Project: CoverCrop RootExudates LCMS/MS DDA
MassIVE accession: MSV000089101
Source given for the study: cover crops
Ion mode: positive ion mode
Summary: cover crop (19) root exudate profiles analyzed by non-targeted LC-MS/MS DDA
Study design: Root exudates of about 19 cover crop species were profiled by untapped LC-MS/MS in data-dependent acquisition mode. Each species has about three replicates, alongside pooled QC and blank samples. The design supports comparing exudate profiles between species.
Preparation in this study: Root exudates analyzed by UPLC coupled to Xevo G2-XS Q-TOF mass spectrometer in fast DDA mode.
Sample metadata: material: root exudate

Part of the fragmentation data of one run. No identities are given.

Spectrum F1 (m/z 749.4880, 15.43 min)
(159.1420, 100) (273.1842, 94) (473.3506, 55) (496.3460, 55) (571.3594, 61) (582.3713, 88) (621.7033, 58) (622.4302, 61) (628.3680, 70) (649.3892, 55) (662.4402, 55) (664.9299, 64) (667.9793, 64)

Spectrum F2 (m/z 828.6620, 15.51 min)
(166.1205, 5) (171.1459, 6) (508.9512, 5) (557.8129, 5) (561.3710, 8) (608.4135, 8) (671.4632, 8) (712.9921, 10) (754.5739, 5) (766.6714, 6) (793.5500, 5) (810.5695, 7) (828.6719, 100)

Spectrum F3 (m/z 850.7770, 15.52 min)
(187.1301, 4) (187.1622, 4) (245.2142, 4) (311.9776, 12) (346.2369, 4) (409.3555, 5) (413.0660, 4) (511.0720, 5) (545.2123, 6) (549.3995, 5) (550.4590, 6) (728.9181, 4) (822.5364, 9) (850.7795, 100)

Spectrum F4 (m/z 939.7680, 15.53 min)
(145.0605, 5) (208.8828, 5) (277.1751, 6) (277.2206, 7) (279.0983, 17) (279.1306, 5) (429.0925, 6) (770.1301, 18) (816.0199, 12) (854.4637, 5) (862.8817, 4) (886.9214, 9) (899.1464, 10) (939.7653, 100)

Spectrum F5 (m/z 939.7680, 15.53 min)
(117.0947, 15) (179.1229, 15) (276.1205, 5) (276.1725, 5) (277.1255, 6) (279.0815, 5) (279.0946, 11) (290.0007, 5) (391.1174, 7) (510.7885, 5) (566.9603, 5) (898.6857, 5) (903.6589, 7) (939.7576, 100)

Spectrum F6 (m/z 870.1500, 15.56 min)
(207.1217, 6) (207.1318, 13) (208.1068, 6) (382.0953, 9) (558.9605, 7) (768.7559, 11) (770.9890, 6) (785.1855, 8) (848.5696, 10) (870.1491, 100)

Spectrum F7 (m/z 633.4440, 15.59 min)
(133.0836, 7) (197.0969, 6) (306.2155, 5) (451.1654, 8) (521.0801, 5) (633.4492, 100)

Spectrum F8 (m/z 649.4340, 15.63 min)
(259.1256, 11) (286.9377, 9) (370.0560, 11) (496.2807, 61) (500.2655, 9) (551.3294, 8) (552.3309, 100) (553.3441, 13) (553.4066, 8) (568.9790, 10) (582.0485, 10) (585.5381, 9) (591.2622, 9) (608.3937, 81)

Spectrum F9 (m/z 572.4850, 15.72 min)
(264.2384, 100) (277.1714, 69) (311.2959, 62) (531.4829, 90)

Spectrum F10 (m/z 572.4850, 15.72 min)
(167.0695, 46) (234.2222, 72) (258.9942, 56) (259.1235, 62) (269.0716, 67) (411.7944, 46) (441.2305, 100) (490.9510, 51) (524.1339, 72) (552.1375, 85)

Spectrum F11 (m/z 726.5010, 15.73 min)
(338.2886, 3) (685.4351, 100) (686.4393, 42)

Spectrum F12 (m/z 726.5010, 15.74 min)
(120.9723, 7) (294.2213, 2) (415.3382, 2) (683.4413, 2) (685.4368, 100) (686.4269, 19) (686.4554, 26) (687.4362, 2)

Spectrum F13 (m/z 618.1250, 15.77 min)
(108.0848, 74) (150.0913, 54) (189.0551, 39) (203.1652, 43) (226.9531, 52) (270.2439, 43) (283.2514, 76) (330.0553, 52) (397.9042, 57) (440.2519, 50) (577.4654, 100)

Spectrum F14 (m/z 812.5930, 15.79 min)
(175.1317, 55) (230.9081, 100) (290.8412, 64) (384.8911, 55) (445.2813, 61) (502.1431, 55) (566.4866, 55) (625.0203, 55) (723.6656, 79) (791.5223, 67) (798.5127, 67)

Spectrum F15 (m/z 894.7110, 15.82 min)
(330.2165, 2) (375.2165, 3) (447.2847, 2) (457.9539, 4) (649.3804, 4) (662.7714, 3) (785.9555, 3) (848.5734, 4) (867.5951, 3) (869.4026, 3) (875.7463, 3) (877.8323, 6) (894.7086, 100)

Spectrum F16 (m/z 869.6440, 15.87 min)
(93.0263, 35) (261.1478, 30) (269.9635, 28) (442.8791, 21) (569.0720, 22) (717.5905, 29) (747.5488, 38) (747.5645, 23) (747.7577, 35) (792.5677, 34) (824.5416, 52) (834.5765, 26) (848.5903, 76) (869.6537, 100)

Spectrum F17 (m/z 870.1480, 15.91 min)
(484.9240, 27) (566.8633, 13) (615.1237, 13) (695.9987, 36) (747.5298, 17) (756.4788, 22) (764.8408, 20) (795.5518, 15) (806.5565, 13) (816.2892, 13) (824.5402, 40) (825.5319, 13) (857.3317, 13) (870.1400, 100)

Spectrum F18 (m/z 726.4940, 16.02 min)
(113.0633, 8) (164.0026, 7) (164.0088, 19) (253.0429, 6) (287.1250, 8) (470.2838, 7) (639.3976, 7) (650.4052, 6) (681.1610, 6) (685.4357, 100) (686.4131, 13) (686.4410, 30) (686.5255, 6) (726.4988, 17)

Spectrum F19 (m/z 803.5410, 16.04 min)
(145.0988, 5) (380.1539, 6) (419.3708, 7) (454.2938, 10) (468.2351, 6) (516.2537, 7) (577.3766, 6) (729.5715, 6) (767.5111, 5) (803.5450, 100)

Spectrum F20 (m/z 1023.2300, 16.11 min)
(283.2991, 4) (341.1266, 3) (458.9518, 3) (491.8768, 4) (503.1183, 5) (585.0992, 3) (699.1483, 3) (786.5136, 3) (816.3298, 3) (955.0764, 3) (964.9456, 4) (1023.2206, 100)

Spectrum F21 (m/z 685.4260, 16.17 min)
(117.0918, 63) (356.0859, 77) (371.2391, 47) (381.0526, 56) (389.2356, 56) (410.2620, 47) (430.0926, 60) (438.7850, 100) (492.9765, 47) (516.3400, 60) (516.9846, 49) (538.4831, 47) (659.1113, 65) (685.4240, 88)

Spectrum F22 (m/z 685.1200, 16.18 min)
(170.9662, 28) (177.0493, 28) (225.0542, 100) (233.1710, 51) (245.1689, 43) (284.0638, 33) (302.7192, 39) (304.1404, 35) (311.0056, 36) (409.2500, 32) (525.3597, 44) (606.0157, 35) (618.5097, 44) (671.4745, 33)

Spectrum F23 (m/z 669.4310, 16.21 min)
(123.9414, 87) (377.9250, 83) (520.9281, 83) (539.0613, 100) (588.9462, 83)

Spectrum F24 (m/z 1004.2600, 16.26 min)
(303.8970, 12) (307.0646, 17) (320.0200, 15) (480.2672, 18) (627.9577, 10) (710.4982, 10) (727.5912, 9) (811.8593, 12) (845.3906, 11) (878.2413, 12) (918.5319, 13) (937.5192, 11) (981.9794, 15) (1004.2467, 100)

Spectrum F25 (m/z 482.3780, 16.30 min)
(83.0879, 5) (104.1037, 5) (133.0853, 8) (171.0442, 4) (177.1092, 4) (189.0265, 7) (203.0671, 4) (283.1804, 5) (301.1165, 4) (376.2331, 8) (441.2861, 27) (441.3000, 100) (442.3111, 16) (474.9648, 6)

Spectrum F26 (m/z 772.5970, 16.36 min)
(124.1004, 58) (221.0807, 64) (222.0822, 100) (282.0483, 55) (291.8702, 55) (295.1030, 58) (315.1408, 73) (489.2311, 61) (580.9645, 76) (602.9235, 79) (683.0566, 64) (731.6052, 58) (732.6082, 88) (745.4839, 64)

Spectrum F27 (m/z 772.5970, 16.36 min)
(149.0661, 26) (221.0817, 6) (221.0892, 9) (281.0368, 6) (295.1065, 7) (354.2459, 8) (370.1227, 7) (370.1328, 6) (371.1280, 6) (498.3676, 11) (535.3333, 7) (608.5203, 7) (729.5262, 7) (772.6022, 100)

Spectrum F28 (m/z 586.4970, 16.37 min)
(124.0207, 55) (134.0864, 44) (251.1545, 38) (273.9838, 33) (274.1454, 38) (275.0980, 33) (283.2579, 38) (371.1621, 35) (500.9485, 100) (573.5915, 36)

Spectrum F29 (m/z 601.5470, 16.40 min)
(193.9247, 58) (213.1015, 58) (261.1480, 61) (277.1834, 58) (301.1753, 100) (362.1438, 58) (427.2406, 58) (463.4234, 58) (466.9340, 77) (504.3620, 65) (519.2579, 61)

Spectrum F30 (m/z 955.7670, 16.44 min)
(107.9684, 18) (220.1467, 6) (409.1799, 8) (445.0812, 8) (494.3139, 6) (542.1138, 11) (632.3416, 7) (632.9128, 6) (677.5373, 7) (683.8714, 7) (771.7131, 9) (775.0020, 8) (915.0117, 6) (955.7759, 100)

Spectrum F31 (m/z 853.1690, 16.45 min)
(363.1773, 2) (441.8177, 2) (474.2371, 5) (479.2520, 3) (591.8851, 3) (616.7559, 4) (648.6746, 3) (674.6216, 2) (739.6130, 2) (766.4865, 4) (808.5588, 2) (853.1729, 100)

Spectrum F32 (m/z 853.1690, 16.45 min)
(96.9923, 3) (166.1296, 3) (347.2403, 2) (443.0187, 3) (497.0186, 3) (579.3819, 6) (623.0301, 2) (646.4715, 2) (721.7424, 3) (727.9193, 2) (736.5122, 3) (769.5460, 3) (848.5548, 2) (853.1745, 100)

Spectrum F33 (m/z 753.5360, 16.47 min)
(200.1210, 39) (226.9524, 100) (254.9157, 33) (328.9259, 37) (345.9124, 33) (362.9321, 39) (413.8882, 43) (424.2736, 57) (435.8027, 72) (522.8756, 80) (558.0729, 46) (734.1799, 93) (738.2390, 43)

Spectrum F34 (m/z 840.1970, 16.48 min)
(358.9413, 2) (364.9742, 2) (429.0780, 2) (432.9105, 2) (486.7442, 2) (591.1315, 2) (613.4998, 2) (658.9922, 2) (666.4401, 2) (703.6957, 3) (758.9316, 2) (773.7113, 2) (824.2850, 2) (840.1943, 100)

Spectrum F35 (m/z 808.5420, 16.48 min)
(54.9930, 6) (253.2933, 9) (364.0335, 5) (430.3380, 11) (469.8247, 11) (509.4423, 6) (672.8764, 9) (694.6215, 11) (734.7258, 11) (769.2742, 12) (794.9109, 8) (796.4976, 10) (799.1046, 16) (808.5492, 100)

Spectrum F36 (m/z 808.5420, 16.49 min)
(117.0254, 5) (227.1348, 5) (469.8768, 5) (491.8772, 5) (498.8384, 17) (563.3902, 5) (637.0595, 7) (733.9900, 6) (749.9135, 9) (780.4393, 6) (780.5195, 6) (786.5692, 5) (789.5446, 5) (808.5428, 100)

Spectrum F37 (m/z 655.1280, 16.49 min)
(123.9410, 42) (132.9646, 42) (158.9569, 44) (189.0558, 56) (216.9209, 100) (242.9192, 42) (257.9649, 40) (265.9636, 98) (315.0303, 98) (315.1076, 40) (325.0237, 87) (391.0812, 53) (452.1673, 40) (572.9493, 42)

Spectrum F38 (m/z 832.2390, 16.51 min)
(221.0813, 6) (221.0900, 6) (281.0545, 17) (282.0544, 5) (282.0684, 3) (355.0706, 100) (356.0668, 13) (356.0841, 13) (415.0324, 4) (429.0900, 10) (430.0933, 4) (503.1132, 3) (818.1362, 5) (832.2411, 9)

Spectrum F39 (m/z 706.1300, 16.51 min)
(174.9555, 71) (299.9721, 44) (329.9333, 59) (359.1535, 51) (441.3069, 73) (534.1422, 71) (564.4964, 81) (565.5158, 100) (639.4003, 66) (669.5729, 49) (671.5221, 54) (692.2056, 98) (692.6958, 54) (693.0463, 73)

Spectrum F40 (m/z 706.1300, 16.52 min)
(119.0872, 91) (227.9431, 100) (294.9502, 91) (308.9499, 91) (616.5066, 91) (661.4207, 86) (664.1705, 86) (670.6111, 91)

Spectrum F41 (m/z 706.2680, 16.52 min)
(301.0534, 51) (369.3650, 43) (397.1152, 60) (434.9807, 45) (438.8926, 53) (625.0607, 43) (637.8308, 100) (670.6990, 96) (671.5518, 45) (684.4890, 47) (684.8221, 55) (685.1557, 68) (703.8639, 57) (706.2760, 45)

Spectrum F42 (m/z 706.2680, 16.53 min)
(104.1098, 25) (282.9838, 25) (297.0020, 41) (367.0717, 25) (486.2822, 87) (549.1934, 28) (565.5255, 28) (661.4191, 25) (665.8835, 30) (685.2112, 100) (687.5667, 32) (688.6980, 28) (699.0494, 28)

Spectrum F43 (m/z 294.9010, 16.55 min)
(107.0584, 13) (139.9147, 27) (157.0679, 16) (164.9301, 14) (172.0887, 97) (172.0951, 39) (213.1105, 63) (213.1245, 73) (214.1299, 22) (237.1265, 10) (254.1417, 100) (254.1547, 36) (255.1223, 10) (278.1393, 32)

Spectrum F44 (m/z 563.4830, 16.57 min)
(83.0846, 42) (95.0858, 100) (97.0994, 19) (123.1185, 51) (135.1156, 35) (149.1280, 27) (149.1420, 22) (151.1490, 36) (239.2388, 45) (240.2444, 24) (400.7951, 19) (439.7689, 22) (440.7612, 26) (441.8069, 65)
